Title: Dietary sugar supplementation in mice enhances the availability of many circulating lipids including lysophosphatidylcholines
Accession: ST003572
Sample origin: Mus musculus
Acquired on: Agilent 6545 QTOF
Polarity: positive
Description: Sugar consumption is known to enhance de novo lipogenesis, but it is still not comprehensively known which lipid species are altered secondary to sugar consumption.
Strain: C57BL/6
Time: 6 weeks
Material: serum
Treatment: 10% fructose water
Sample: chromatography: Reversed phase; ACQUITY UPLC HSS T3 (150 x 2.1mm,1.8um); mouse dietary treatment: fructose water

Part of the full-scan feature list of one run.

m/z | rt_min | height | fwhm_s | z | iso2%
897.7 | 23.96 | 1.1e3 | 6 | 1 | -
283.3 | 23.97 | 7.1e2 | 2 | - | -
551.5 | 23.98 | 5.7e2 | 6 | - | -
909.9 | 23.98 | 4.2e2 | 4 | 1 | -
894.9 | 23.99 | 1.4e3 | 6 | 1 | -
951.9 | 23.99 | 3.8e2 | 4 | - | -
918.8 | 24.00 | 1.6e3 | 6 | - | -
283.3 | 24.00 | 4.7e2 | 3 | - | -
859.8 | 24.00 | 5.2e2 | 4 | - | -
917.8 | 24.02 | 1.7e3 | 6 | - | -
923.8 | 24.02 | 3.7e2 | 12 | 1 | -
943.8 | 24.03 | 7.9e2 | 4 | - | -
299.3 | 24.03 | 4.2e2 | 6 | - | -
241.2 | 24.04 | 3.7e2 | 2 | - | -
204.2 | 24.04 | 3.7e2 | 3 | - | -
663.5 | 24.04 | 3.7e2 | 3 | - | -
287.3 | 24.05 | 1.8e3 | 5 | 1 | -
1498.4 | 24.05 | 1.7e3 | 4 | - | -
205.2 | 24.05 | 1.2e3 | 6 | - | -
261.3 | 24.05 | 9.0e2 | 6 | - | -
285.3 | 24.05 | 5.1e2 | 5 | - | -
215.2 | 24.05 | 2.4e3 | 6 | - | -
229.2 | 24.05 | 2.0e3 | 7 | - | -
165.2 | 24.05 | 1.6e3 | 5 | - | -
151.1 | 24.05 | 1.1e3 | 6 | - | -
255.2 | 24.05 | 6.6e2 | 8 | - | -
247.2 | 24.06 | 2.0e3 | 6 | 1 | 21
259.2 | 24.06 | 1.9e3 | 7 | 1 | -
201.2 | 24.06 | 1.9e3 | 6 | - | -
189.2 | 24.06 | 1.8e3 | 6 | - | -
217.2 | 24.06 | 1.8e3 | 6 | 1 | -
219.2 | 24.06 | 1.8e3 | 7 | 1 | -
273.3 | 24.06 | 1.6e3 | 5 | 1 | -
329.2 | 24.06 | 1.1e3 | 6 | 1 | -
159.1 | 24.06 | 8.0e2 | 6 | - | -
231.2 | 24.06 | 4.9e2 | 5 | - | -
1065.9 | 24.06 | 4.6e2 | 4 | 1 | -
234.2 | 24.06 | 4.5e2 | 4 | - | -
722.5 | 24.06 | 3.5e2 | 7 | - | -
233.2 | 24.07 | 1.5e3 | 6 | - | -
193.2 | 24.07 | 1.4e3 | 7 | - | -
187.1 | 24.07 | 8.0e2 | 5 | - | -
283.3 | 24.07 | 6.5e2 | 3 | - | -
150.1 | 24.07 | 5.7e2 | 5 | - | -
191.2 | 24.07 | 5.4e2 | 4 | - | -
770.7 | 24.07 | 5.1e2 | 5 | - | -
784.7 | 24.08 | 7.2e2 | 6 | 1 | -
216.2 | 24.08 | 5.9e2 | 6 | - | -
173.1 | 24.08 | 4.4e2 | 5 | - | -
1012.9 | 24.09 | 2.1e3 | 6 | 1 | 21
1000.9 | 24.09 | 1.4e3 | 9 | - | -
914.8 | 24.09 | 3.7e2 | 3 | - | -
381.4 | 24.10 | 2.0e3 | 8 | 1 | -
1416.2 | 24.10 | 3.8e2 | 5 | 1 | -
756.7 | 24.10 | 3.5e2 | 5 | - | -
933.8 | 24.10 | 1.2e3 | 4 | - | -
940.8 | 24.10 | 3.6e2 | 2 | - | -
735.5 | 24.11 | 1.9e3 | 4 | 1 | 18
952.8 | 24.11 | 5.3e2 | 5 | - | -
716.4 | 24.11 | 4.4e2 | 31 | - | -
487.4 | 24.11 | 4.2e2 | 6 | - | -
838.8 | 24.12 | 8.1e2 | 5 | 1 | -
1024.9 | 24.12 | 7.5e2 | 5 | 1 | -
515.4 | 24.12 | 4.8e2 | 7 | - | -
884.8 | 24.12 | 4.1e2 | 2 | - | -
954.9 | 24.13 | 1.4e3 | 8 | 1 | -
935.9 | 24.13 | 1.3e3 | 5 | - | -
676.6 | 24.13 | 7.8e2 | 6 | 1 | -
501.4 | 24.13 | 6.4e2 | 6 | - | -
225.2 | 24.13 | 4.3e2 | 6 | - | -
638.6 | 24.13 | 3.7e2 | 2 | - | -
283.3 | 24.14 | 1.0e3 | 4 | - | -
707.6 | 24.14 | 8.0e2 | 3 | - | -
908.9 | 24.14 | 5.5e2 | 6 | 1 | -
895.8 | 24.15 | 1.2e3 | 3 | 1 | -
367.3 | 24.15 | 8.9e2 | 9 | - | -
1001.9 | 24.15 | 6.1e2 | 4 | - | -
751.6 | 24.15 | 5.7e2 | 17 | - | -
338.3 | 24.15 | 5.1e2 | 9 | - | -
284.3 | 24.15 | 5.0e2 | 7 | - | -
922.9 | 24.15 | 3.6e2 | 2 | - | -
1342.1 | 24.15 | 1.1e3 | 2 | - | -
733.6 | 24.15 | 1.0e3 | 2 | - | -
647.6 | 24.15 | 6.9e2 | 3 | 1 | -
712.6 | 24.16 | 5.2e2 | 2 | - | -
1644.5 | 24.16 | 4.4e2 | 2 | 1 | -
792.6 | 24.16 | 3.6e2 | 5 | - | -
1572.4 | 24.19 | 1.7e3 | 4 | 1 | -
395.4 | 24.19 | 5.5e2 | 7 | - | -
194.2 | 24.20 | 7.0e2 | 8 | - | -
731.6 | 24.20 | 6.1e2 | 7 | - | -
255.2 | 24.20 | 1.2e3 | 6 | - | -
249.3 | 24.20 | 1.1e3 | 6 | - | -
760.7 | 24.20 | 8.7e2 | 5 | 1 | -
241.2 | 24.20 | 8.1e2 | 5 | - | -
166.2 | 24.20 | 5.2e2 | 7 | - | -
313.3 | 24.21 | 2.4e3 | 7 | - | -
159.1 | 24.21 | 2.4e3 | 6 | - | -
245.2 | 24.21 | 2.2e3 | 7 | - | -
235.2 | 24.21 | 1.9e3 | 7 | 1 | -
285.3 | 24.21 | 1.8e3 | 7 | - | -
299.3 | 24.21 | 1.4e3 | 7 | - | -
327.3 | 24.21 | 8.7e2 | 6 | - | -
663.5 | 24.21 | 6.2e2 | 9 | - | -
207.2 | 24.22 | 2.3e3 | 6 | - | -
150.1 | 24.22 | 1.6e3 | 6 | - | -
283.3 | 24.22 | 8.6e2 | 7 | - | -
1363.2 | 24.22 | 7.2e2 | 6 | 1 | -
303.2 | 24.22 | 7.1e2 | 7 | - | -
275.3 | 24.22 | 5.4e2 | 7 | - | -
187.1 | 24.23 | 1.9e3 | 6 | - | -
202.2 | 24.24 | 8.8e2 | 6 | - | -
274.3 | 24.24 | 8.1e2 | 7 | - | -
244.2 | 24.25 | 2.1e3 | 7 | - | -
173.1 | 24.25 | 1.1e3 | 7 | - | -
271.2 | 24.25 | 1.0e3 | 8 | - | -
719.6 | 24.25 | 8.2e2 | 8 | - | -
246.2 | 24.25 | 5.7e2 | 7 | - | -
301.3 | 24.25 | 4.8e2 | 7 | - | -
248.2 | 24.25 | 1.2e3 | 7 | - | -
314.3 | 24.25 | 6.2e2 | 7 | - | -
834.8 | 24.25 | 5.9e2 | 3 | - | -
860.8 | 24.25 | 5.4e2 | 6 | - | -
760.7 | 24.26 | 6.1e2 | 4 | - | -
1646.4 | 24.28 | 1.0e3 | 4 | 1 | -
746.7 | 24.28 | 4.2e2 | 3 | - | -
852.8 | 24.29 | 2.3e3 | 5 | 1 | 16
960.9 | 24.29 | 8.2e2 | 5 | 1 | -
1016.9 | 24.29 | 6.4e2 | 5 | - | -
936.9 | 24.29 | 6.4e2 | 3 | - | -
922.9 | 24.30 | 1.1e3 | 6 | 1 | -
678.6 | 24.30 | 5.6e2 | 3 | - | -
1371.2 | 24.30 | 4.8e2 | 4 | - | -
702.6 | 24.30 | 4.4e2 | 4 | - | -
163.1 | 24.30 | 1.6e3 | 2 | - | -
881.8 | 24.30 | 1.1e3 | 6 | - | -
722.5 | 24.30 | 3.8e2 | 3 | - | -
1014.9 | 24.31 | 2.3e3 | 5 | 1 | -
883.8 | 24.31 | 1.3e3 | 3 | 1 | -
711.5 | 24.31 | 9.9e2 | 6 | 1 | -
283.3 | 24.31 | 9.2e2 | 2 | - | -
956.9 | 24.32 | 1.3e3 | 5 | 1 | -
935.8 | 24.32 | 1.2e3 | 4 | 1 | -
515.4 | 24.32 | 7.1e2 | 5 | - | -
946.9 | 24.32 | 4.3e2 | 6 | - | -
980.9 | 24.32 | 3.8e2 | 3 | 1 | -
478.4 | 24.32 | 3.7e2 | 5 | - | -
678.6 | 24.33 | 1.4e3 | 2 | - | -
1026.9 | 24.33 | 5.8e2 | 6 | 1 | -
381.4 | 24.34 | 9.8e2 | 7 | - | -
719.6 | 24.34 | 5.9e2 | 3 | - | -
731.6 | 24.34 | 4.4e2 | 4 | - | -
1145.0 | 24.34 | 3.5e2 | 3 | 1 | -
747.6 | 24.34 | 1.1e3 | 4 | 1 | -
529.4 | 24.34 | 4.0e2 | 3 | - | -
283.3 | 24.35 | 9.1e2 | 3 | - | -
721.6 | 24.36 | 2.0e3 | 4 | 1 | 17
678.6 | 24.36 | 1.7e3 | 2 | 1 | 18
487.4 | 24.36 | 4.3e2 | 8 | - | -
687.6 | 24.37 | 1.2e3 | 2 | - | -
688.6 | 24.37 | 1.2e3 | 2 | 1 | -
672.5 | 24.37 | 9.0e2 | 3 | - | -
731.6 | 24.37 | 4.8e2 | 3 | - | -
765.6 | 24.37 | 3.8e2 | 6 | - | -
256.3 | 24.38 | 1.1e3 | 8 | - | -
698.6 | 24.38 | 6.2e2 | 5 | - | -
1294.1 | 24.39 | 1.3e3 | 3 | 1 | -
918.8 | 24.39 | 1.0e3 | 6 | 1 | -
892.8 | 24.39 | 9.6e2 | 6 | 1 | -
1056.0 | 24.39 | 4.6e2 | 3 | 1 | -
944.9 | 24.39 | 4.1e2 | 7 | - | -
301.3 | 24.40 | 4.8e2 | 6 | - | -
299.3 | 24.41 | 1.2e3 | 6 | - | -
387.4 | 24.41 | 1.2e3 | 7 | - | -
255.2 | 24.41 | 7.6e2 | 7 | - | -
275.3 | 24.41 | 5.5e2 | 7 | - | -
163.1 | 24.42 | 2.3e3 | 3 | 1 | -
207.2 | 24.42 | 1.3e3 | 7 | 1 | -
314.3 | 24.42 | 5.1e2 | 7 | - | -
239.2 | 24.42 | 4.1e2 | 14 | - | -
165.2 | 24.43 | 2.3e3 | 7 | 1 | -
737.7 | 24.43 | 4.8e2 | 6 | - | -
395.4 | 24.43 | 4.5e2 | 6 | - | -
205.2 | 24.44 | 2.3e3 | 6 | 1 | -
179.2 | 24.44 | 2.0e3 | 6 | 1 | -
221.2 | 24.44 | 1.8e3 | 6 | - | -
187.1 | 24.44 | 1.2e3 | 6 | - | -
271.2 | 24.44 | 8.5e2 | 6 | - | -
647.6 | 24.44 | 7.5e2 | 5 | - | -
249.3 | 24.44 | 7.1e2 | 5 | - | -
663.5 | 24.44 | 6.7e2 | 8 | 1 | -
836.6 | 24.44 | 3.7e2 | 9 | - | -
261.3 | 24.44 | 1.8e3 | 6 | - | -
313.3 | 24.44 | 1.7e3 | 7 | - | -
285.3 | 24.44 | 1.3e3 | 6 | 1 | -
235.2 | 24.44 | 1.1e3 | 6 | - | -
1315.2 | 24.44 | 9.5e2 | 5 | 1 | -
241.2 | 24.44 | 6.4e2 | 6 | - | -
736.7 | 24.44 | 4.4e2 | 6 | - | -
151.1 | 24.45 | 2.0e3 | 6 | - | -
